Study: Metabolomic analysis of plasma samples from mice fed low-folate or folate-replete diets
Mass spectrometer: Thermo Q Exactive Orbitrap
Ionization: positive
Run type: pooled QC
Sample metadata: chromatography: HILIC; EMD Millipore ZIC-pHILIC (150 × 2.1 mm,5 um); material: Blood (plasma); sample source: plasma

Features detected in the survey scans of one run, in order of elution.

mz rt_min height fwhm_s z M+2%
1036.918 27.55 5.1e4 4 - -
1098.091 27.55 5.0e4 2 3 -
1092.151 27.56 8.1e4 3 - -
1081.274 27.56 7.6e4 2 - -
1069.311 27.56 7.4e4 3 - -
1049.473 27.56 7.1e4 2 - -
1023.827 27.56 5.6e4 3 - -
1099.521 27.56 5.2e4 2 - -
1061.838 27.56 8.2e4 2 - -
1041.163 27.56 7.1e4 1 - -
1085.700 27.56 6.2e4 2 - -
1047.991 27.56 5.7e4 2 - -
1036.008 27.56 5.6e4 2 - -
1067.365 27.56 4.9e4 2 - -
1041.946 27.57 1.5e5 2 - -
1046.826 27.57 9.8e4 3 - -
1011.901 27.57 6.2e4 3 - -
1042.009 27.57 6.2e4 3 - -
1079.677 27.57 5.5e4 2 - -
1093.035 27.57 5.1e4 2 1 -
1011.521 27.57 4.8e4 2 - -
1089.155 27.57 8.1e4 3 - -
1038.724 27.57 7.3e4 3 - -
1090.030 27.58 1.1e5 3 - -
1075.094 27.58 5.1e4 3 - -
1061.707 27.58 9.5e4 2 - -
1046.480 27.58 9.0e4 2 - -
1041.825 27.58 6.2e4 2 1 -
1042.282 27.58 5.3e4 2 - -
1031.714 27.58 8.1e4 2 - -
1020.433 27.58 7.7e4 2 - -
1094.370 27.58 5.0e4 3 - -
1099.608 27.59 7.2e4 2 - -
1066.114 27.59 5.5e4 3 - -
1014.240 27.59 5.0e4 1 - -
1092.160 27.59 7.3e4 7 - -
1034.275 27.59 5.5e4 2 - -
1037.458 27.59 5.2e4 2 - -
1087.768 27.60 9.5e4 3 - -
1072.820 27.60 8.7e4 3 - -
